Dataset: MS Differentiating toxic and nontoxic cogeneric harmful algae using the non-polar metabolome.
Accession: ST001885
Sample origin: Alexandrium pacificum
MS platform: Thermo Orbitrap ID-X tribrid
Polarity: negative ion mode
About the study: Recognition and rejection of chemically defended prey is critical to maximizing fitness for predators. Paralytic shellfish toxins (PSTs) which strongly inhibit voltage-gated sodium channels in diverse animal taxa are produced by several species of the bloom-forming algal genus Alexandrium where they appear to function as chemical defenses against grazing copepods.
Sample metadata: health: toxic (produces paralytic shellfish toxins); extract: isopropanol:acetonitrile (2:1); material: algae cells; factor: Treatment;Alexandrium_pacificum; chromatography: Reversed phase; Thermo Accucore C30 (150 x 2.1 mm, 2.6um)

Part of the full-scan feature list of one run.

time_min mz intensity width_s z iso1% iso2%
0.05 336.859 3.0e5 4 - - -
0.12 215.869 1.8e5 10 - - -
0.12 219.846 1.2e5 15 - - -
0.13 217.866 1.3e5 8 - - -
0.14 205.840 1.8e5 14 - - -
0.14 207.837 1.7e5 14 - - -
0.14 197.808 1.2e5 3 - - -
0.31 168.836 1.1e5 34 - - -
0.33 170.833 1.6e5 9 - - -
0.40 170.833 1.7e5 21 1 6 -
0.61 163.897 1.1e5 22 - - -
0.65 212.911 1.1e5 12 - - -
0.66 158.975 1.6e5 24 - - -
0.66 173.926 1.4e5 18 - - -
0.68 165.837 6.8e5 2 - - -
0.68 157.863 3.6e5 2 - - -
0.68 163.897 2.7e5 2 - - -
0.68 297.870 2.3e5 3 - - -
0.68 219.846 2.3e5 2 - - -
0.68 167.834 2.1e5 3 - - -
0.68 221.843 1.8e5 2 - - -
0.68 215.869 1.7e5 2 - - -
0.69 320.886 1.5e5 7 - - -
0.70 173.030 2.8e5 3 - - -
0.70 723.503 1.6e5 2 1 37 -
0.71 330.917 6.1e5 2 - - -
0.71 500.921 6.1e5 9 1 47 67
0.71 226.966 3.7e5 11 - - -
0.71 275.958 2.4e5 3 - - -
0.71 454.927 2.4e5 4 - - -
0.71 605.872 1.4e5 3 - - -
0.71 390.934 1.4e5 4 - - -
0.71 276.954 1.3e5 4 - - -
0.71 152.944 1.1e5 9 - - -
0.71 464.894 1.1e5 6 - - -
0.72 266.925 7.1e5 8 - - -
0.72 444.898 5.6e5 7 1 31 60
0.72 332.915 3.7e5 7 1 20 -
0.72 281.918 3.7e5 7 - - -
0.72 589.809 2.6e5 6 - - -
0.72 550.848 1.8e5 5 - - -
0.72 604.871 1.7e5 7 - - -
0.72 606.868 1.5e5 7 - - -
0.72 381.906 1.4e5 7 - - -
0.72 163.002 1.3e5 11 - - -
0.72 462.896 1.2e5 8 - - -
0.72 607.869 1.2e5 5 - - -
0.72 608.866 1.1e5 6 - - -
0.73 320.889 6.9e5 7 - - -
0.73 257.897 5.4e5 6 1 9 -
0.73 584.813 5.1e5 6 1 55 -
0.73 359.850 3.7e5 6 - - -
0.73 594.842 3.4e5 6 - - -
0.73 434.869 3.2e5 6 - - -
0.73 558.878 1.4e5 6 1 52 -
0.73 154.970 1.3e5 7 - - -
0.73 451.777 1.2e5 4 - - -
0.73 548.851 1.2e5 6 - - -
0.73 224.907 1.2e5 6 - - -
0.73 502.857 1.1e5 4 - - -
0.73 538.822 1.1e5 6 - - -
0.74 586.810 6.7e5 6 - - -
0.74 587.811 4.8e5 6 - - -
0.74 338.792 3.4e5 5 1 33 73
0.74 476.826 3.0e5 6 1 34 23
0.74 577.782 2.9e5 5 - - -
0.74 566.753 2.3e5 5 - - -
0.74 426.838 2.2e5 6 - - -
0.74 290.817 2.1e5 6 - - -
0.74 326.920 1.8e5 7 - - -
0.74 296.851 1.7e5 6 - - -
0.74 222.969 1.6e5 7 - - -
0.74 280.788 1.5e5 5 - - -
0.74 283.915 1.3e5 6 - - -
0.74 239.836 1.2e5 5 - - -
0.74 560.718 1.2e5 3 - - -
0.75 310.860 6.0e5 6 - - -
0.75 360.847 5.5e5 6 1 28 37
0.75 452.773 4.8e5 4 1 40 91
0.75 596.839 4.7e5 6 1 60 58
0.75 222.815 3.9e5 5 1 25 -
0.75 436.867 3.0e5 7 1 32 37
0.75 568.750 2.5e5 4 1 50 61
0.75 442.744 2.5e5 5 - - -
0.75 540.819 2.0e5 5 - - -
0.75 530.790 2.0e5 4 1 48 82
0.75 567.754 1.9e5 3 - - -
0.75 298.849 1.9e5 7 - - -
0.75 486.855 1.7e5 6 - - -
0.75 416.809 1.6e5 3 - - -
0.75 278.791 1.5e5 4 - - -
0.75 443.745 1.4e5 6 - - -
0.75 558.721 1.3e5 4 - - -
0.75 342.786 1.3e5 5 - - -
0.75 556.724 1.3e5 5 - - -
0.75 427.838 1.3e5 3 - - -
0.75 670.705 1.2e5 4 - - -
0.75 182.870 1.2e5 7 - - -
0.75 240.833 1.2e5 4 - - -
0.75 448.736 1.1e5 3 - - -
0.76 460.805 5.3e5 4 1 47 -
0.76 471.835 4.9e5 6 - - -
0.76 588.808 4.6e5 6 - - -
0.76 576.782 4.3e5 5 - - -
0.76 346.824 4.3e5 5 - - -
0.76 493.890 3.9e5 8 1 17 -
0.76 578.779 3.8e5 5 1 51 50
0.76 253.905 3.1e5 7 - - -
0.76 444.742 2.6e5 5 - - -
0.76 300.831 2.5e5 5 - - -
0.76 347.824 2.5e5 4 - - -
0.76 271.889 2.4e5 6 - - -
0.76 595.843 2.3e5 7 - - -
0.76 456.768 2.3e5 4 1 38 46
0.76 286.822 2.3e5 5 - - -
0.76 446.739 2.2e5 4 - - -
0.76 574.784 2.2e5 5 - - -
0.76 352.815 2.1e5 5 1 38 -
0.76 590.805 2.0e5 6 1 50 -
0.76 173.435 1.9e5 4 - - -
0.76 450.776 1.9e5 4 - - -
0.76 424.840 1.8e5 6 1 38 -
0.76 542.816 1.7e5 5 - - -
0.76 336.795 1.7e5 4 - - -
0.76 445.742 1.5e5 4 - - -
0.76 435.870 1.4e5 5 - - -
0.76 560.875 1.4e5 7 - - -
0.76 575.785 1.3e5 4 - - -
0.76 184.868 1.3e5 6 - - -
0.76 428.835 1.3e5 6 - - -
0.76 680.733 1.2e5 4 - - -
0.76 673.703 1.2e5 4 - - -
0.76 440.747 1.1e5 5 - - -
0.76 321.733 1.1e5 4 - - -
0.76 378.915 1.1e5 7 - - -
0.76 564.755 1.1e5 4 - - -
0.77 224.812 7.3e5 5 1 23 61
0.77 238.835 6.6e5 5 - - -
0.77 357.853 3.3e5 6 - - -
0.77 288.820 3.2e5 5 - - -
0.77 320.732 3.0e5 5 - - -
0.77 466.797 2.7e5 4 1 48 -
0.77 322.729 2.4e5 5 - - -
0.77 318.735 2.4e5 5 - - -
0.77 302.828 2.4e5 6 1 32 72
0.77 330.761 1.8e5 4 - - -
0.77 276.793 1.6e5 4 - - -
0.77 328.763 1.5e5 5 - - -
0.77 351.819 1.5e5 5 - - -
0.77 227.810 1.3e5 3 - - -
0.77 316.737 1.2e5 5 - - -
0.77 581.777 1.2e5 4 - - -
0.77 310.798 1.2e5 5 - - -
0.77 341.790 1.1e5 3 - - -
0.77 266.932 1.1e5 6 - - -
0.77 319.735 1.1e5 5 - - -
0.78 279.921 6.3e5 6 1 27 -
0.78 322.886 6.1e5 7 1 20 34
0.78 380.905 5.7e5 7 - - -
0.78 258.894 4.3e5 7 - - -
0.78 269.892 3.0e5 6 - - -
0.78 206.908 2.9e5 8 - - -
0.78 255.902 2.8e5 7 - - -
0.78 254.903 2.5e5 7 - - -
0.78 228.807 2.1e5 4 - - -
0.78 372.873 2.0e5 7 - - -
0.78 311.861 1.8e5 6 - - -
0.78 212.940 1.8e5 7 - - -
0.78 318.889 1.8e5 6 - - -
0.78 152.973 1.6e5 6 - - -
0.78 328.917 1.6e5 6 - - -
0.78 316.891 1.4e5 6 - - -
0.78 336.949 1.2e5 2 - - -
0.79 330.917 6.8e5 6 1 30 -
0.79 155.911 6.4e5 7 1 12 53
0.79 494.886 3.3e5 7 1 26 -
0.79 289.949 2.6e5 7 - - -
0.79 208.906 2.2e5 7 - - -
0.79 321.889 1.8e5 7 - - -
0.79 165.940 1.6e5 3 - - -
0.79 182.930 1.6e5 3 - - -
0.79 265.931 1.5e5 7 - - -
0.79 214.937 1.3e5 6 - - -
0.79 372.830 1.2e5 5 - - -
0.79 374.827 1.2e5 4 - - -
0.79 340.946 3.7e5 8 - - -
0.79 268.879 2.6e5 7 - - -
0.79 382.859 2.6e5 5 - - -
0.79 258.851 1.1e5 3 - - -
0.80 384.856 2.2e5 6 - - -
0.80 270.877 1.8e5 6 - - -
0.80 163.840 1.4e5 2 - - -
0.81 392.888 2.8e5 6 - - -
0.81 394.885 1.7e5 6 - - -
0.81 335.090 1.2e5 3 - - -
0.82 363.121 6.5e5 5 1 19 34
0.82 349.142 6.4e5 4 - - -
0.82 365.137 6.3e5 4 - - -
0.82 351.121 6.0e5 5 - - -
0.82 393.132 4.2e5 6 - - -
0.82 173.030 3.8e5 7 - - -
0.82 402.917 3.2e5 9 - - -
0.82 375.121 3.2e5 4 - - -
0.82 333.111 3.1e5 4 - - -
0.82 239.093 2.7e5 7 - - -
0.82 361.106 2.4e5 6 - - -
0.82 353.118 2.3e5 4 - - -
0.82 274.964 2.1e5 11 - - -
0.82 395.148 2.0e5 7 - - -
0.82 487.307 1.9e5 7 - - -
0.82 305.080 1.9e5 4 - - -
0.82 337.106 1.9e5 6 - - -
0.82 939.642 1.8e5 5 - - -
0.82 323.127 1.8e5 5 - - -
0.82 367.116 1.6e5 2 - - -
0.82 347.090 1.5e5 3 - - -
0.82 279.101 1.5e5 4 - - -
0.82 309.111 1.5e5 4 - - -
0.82 516.898 1.2e5 2 - - -
0.82 335.108 1.2e5 2 - - -
0.83 421.164 7.3e5 6 1 19 26
0.83 407.148 7.2e5 6 1 18 28
0.83 335.127 6.5e5 4 1 21 36
0.83 278.908 5.9e5 6 - - -
0.83 345.130 5.3e5 8 - - -
0.83 391.153 5.0e5 6 - - -
0.83 377.137 4.7e5 4 1 19 34
0.83 435.180 4.4e5 7 1 26 29
0.83 407.184 4.3e5 6 - - -
0.83 713.474 3.9e5 7 1 47 33
0.83 379.116 3.6e5 4 - - -
0.83 349.106 3.4e5 4 - - -
0.83 321.111 3.4e5 4 - - -
0.83 419.148 3.1e5 7 - - -
0.83 280.905 2.9e5 7 - - -
0.83 353.137 2.5e5 6 - - -
0.83 423.143 2.1e5 6 - - -
0.83 367.134 2.1e5 5 - - -
0.83 375.158 2.1e5 8 - - -
0.83 337.142 2.0e5 6 - - -
0.83 351.139 1.9e5 4 - - -
0.83 437.159 1.8e5 8 - - -
0.83 359.126 1.8e5 4 - - -
0.83 381.132 1.8e5 5 - - -
0.83 310.070 1.7e5 6 - - -
0.83 393.150 1.7e5 4 - - -
0.83 365.101 1.6e5 4 - - -
0.83 367.153 1.5e5 7 - - -
0.83 505.186 1.4e5 4 - - -
0.83 232.998 1.4e5 5 - - -
0.83 509.217 1.2e5 8 - - -
0.83 323.108 1.2e5 3 - - -
0.83 371.127 1.2e5 2 - - -
0.83 187.083 1.2e5 4 - - -
0.84 385.112 5.1e5 6 - - -
0.84 283.130 3.6e5 6 - - -
0.84 347.126 3.3e5 4 - - -
0.84 463.175 3.2e5 6 - - -
0.84 363.158 3.1e5 7 - - -
0.84 164.927 3.1e5 7 - - -
0.84 403.153 2.9e5 6 - - -
0.84 479.206 2.9e5 8 - - -
0.84 491.206 2.8e5 7 - - -
0.84 377.174 2.7e5 8 - - -
0.84 361.142 2.5e5 7 - - -
0.84 273.135 2.3e5 8 - - -
0.84 493.222 2.2e5 7 - - -
0.84 351.158 2.1e5 4 - - -
0.84 381.168 2.0e5 5 - - -
0.84 439.123 1.9e5 4 - - -
0.84 467.206 1.8e5 7 - - -
0.84 381.150 1.7e5 6 - - -
0.84 421.127 1.6e5 3 - - -
0.84 409.181 1.4e5 5 - - -
0.84 391.117 1.4e5 5 - - -
0.84 166.833 1.4e5 4 - - -
0.84 421.145 1.3e5 3 - - -
0.84 331.095 1.3e5 8 - - -
0.84 216.049 1.3e5 7 - - -
0.84 331.140 1.2e5 8 - - -
0.84 391.134 1.1e5 5 - - -
0.85 485.165 6.1e5 4 - - -
0.85 723.503 5.4e5 6 1 49 -
0.85 207.837 5.3e5 7 - - -
0.85 449.195 5.0e5 7 1 33 33
0.85 379.153 4.8e5 6 - - -
0.85 499.181 4.2e5 6 - - -
0.85 409.164 3.9e5 7 - - -
0.85 441.138 3.8e5 6 - - -
0.85 405.132 3.7e5 7 - - -
0.85 327.120 3.7e5 6 - - -
0.85 471.185 3.6e5 3 - - -
0.85 429.138 3.5e5 6 - - -
0.85 433.164 3.4e5 7 - - -
0.85 447.180 3.3e5 7 - - -
0.85 226.979 3.2e5 3 - - -
0.85 433.200 3.1e5 8 - - -
0.85 437.195 3.0e5 6 - - -
0.85 463.211 3.0e5 8 1 32 41
0.85 455.154 2.9e5 5 - - -
0.85 477.190 2.8e5 7 - - -
0.85 449.159 2.8e5 4 - - -
0.85 421.200 2.7e5 8 - - -
0.85 507.201 2.6e5 4 - - -
0.85 243.099 2.3e5 12 - - -
0.85 427.159 2.2e5 4 - - -
0.85 457.133 2.2e5 6 - - -
0.85 431.193 2.2e5 7 - - -
0.85 466.134 2.0e5 4 - - -
0.85 493.186 1.9e5 7 - - -
0.85 533.217 1.9e5 8 - - -
0.85 445.164 1.9e5 7 - - -
0.85 453.138 1.8e5 4 - - -
0.85 275.824 1.8e5 4 - - -
0.85 291.101 1.8e5 4 - - -
0.85 487.181 1.8e5 6 - - -
0.85 319.095 1.8e5 4 - - -
0.85 317.124 1.8e5 7 - - -
0.85 489.191 1.8e5 7 - - -
0.85 417.169 1.7e5 6 - - -
0.85 481.185 1.7e5 5 - - -
0.85 431.185 1.7e5 9 - - -
0.85 457.193 1.7e5 8 - - -
0.85 365.173 1.7e5 6 - - -
0.85 461.159 1.7e5 7 - - -
0.85 495.201 1.6e5 5 - - -
0.85 515.176 1.6e5 4 - - -
0.85 401.137 1.6e5 5 - - -
0.85 373.142 1.5e5 3 - - -
0.85 289.130 1.4e5 7 - - -
0.85 519.201 1.4e5 7 - - -
0.85 425.143 1.4e5 5 - - -
0.85 569.221 1.4e5 4 - - -
0.85 519.238 1.4e5 9 - - -
0.85 527.176 1.4e5 5 - - -
0.85 475.175 1.3e5 6 - - -
0.85 411.161 1.3e5 3 - - -
0.85 453.190 1.3e5 5 - - -
0.85 409.200 1.2e5 4 - - -
0.85 285.135 1.2e5 8 - - -
0.85 583.237 1.1e5 4 - - -
0.86 483.149 4.8e5 5 - - -
0.86 371.096 4.7e5 6 - - -
0.86 465.190 4.6e5 7 - - -
0.86 405.169 3.7e5 8 1 25 42
0.86 389.137 3.5e5 7 - - -
0.86 523.233 3.3e5 5 - - -
0.86 413.143 3.1e5 5 - - -
0.86 451.211 2.9e5 7 - - -
0.86 543.207 2.8e5 6 - - -
0.86 431.148 2.7e5 8 - - -
0.86 435.216 2.6e5 10 - - -
0.86 513.197 2.5e5 5 - - -
0.86 1083.734 2.5e5 4 1 61 -
0.86 352.140 2.4e5 6 - - -
0.86 511.181 2.4e5 4 - - -
0.86 467.154 2.3e5 6 - - -
0.86 343.139 2.1e5 8 - - -
0.86 481.170 2.1e5 4 - - -
0.86 391.189 2.0e5 9 - - -
0.86 427.123 1.9e5 6 - - -
0.86 321.147 1.9e5 7 - - -
0.86 203.799 1.8e5 5 - - -
0.86 283.119 1.7e5 7 - - -
0.86 585.253 1.7e5 6 - - -
0.86 387.166 1.7e5 7 - - -
0.86 253.109 1.6e5 8 - - -
0.86 269.140 1.6e5 8 - - -
0.86 565.242 1.6e5 7 - - -
0.86 411.127 1.6e5 4 - - -
0.86 399.127 1.6e5 5 - - -
0.86 571.237 1.6e5 4 - - -
0.86 259.119 1.5e5 7 - - -
0.86 479.170 1.5e5 7 - - -
0.86 641.382 1.4e5 5 - - -
0.86 499.217 1.4e5 5 - - -
0.86 571.200 1.4e5 3 - - -
0.86 679.375 1.4e5 7 - - -
0.86 317.928 1.4e5 4 - - -
0.86 475.219 1.4e5 9 - - -
0.86 323.150 1.4e5 7 - - -
0.86 513.160 1.3e5 4 - - -
0.86 383.096 1.3e5 3 - - -
0.86 529.228 1.3e5 5 - - -
0.86 459.149 1.3e5 3 - - -
0.86 361.178 1.3e5 7 - - -
0.86 157.863 1.2e5 6 - - -
0.86 481.222 1.2e5 6 - - -
0.86 467.187 1.1e5 4 - - -
0.87 469.170 3.2e5 5 - - -
0.87 451.175 2.7e5 6 - - -
0.87 507.238 2.6e5 9 - - -
0.87 443.154 2.6e5 6 - - -
0.87 457.170 2.5e5 6 - - -
0.87 505.222 2.4e5 7 - - -
0.87 999.676 2.3e5 4 - - -
0.87 471.149 2.2e5 7 - - -
0.87 299.150 2.2e5 7 - - -
0.87 521.217 2.2e5 8 - - -
0.87 341.160 2.1e5 9 - - -
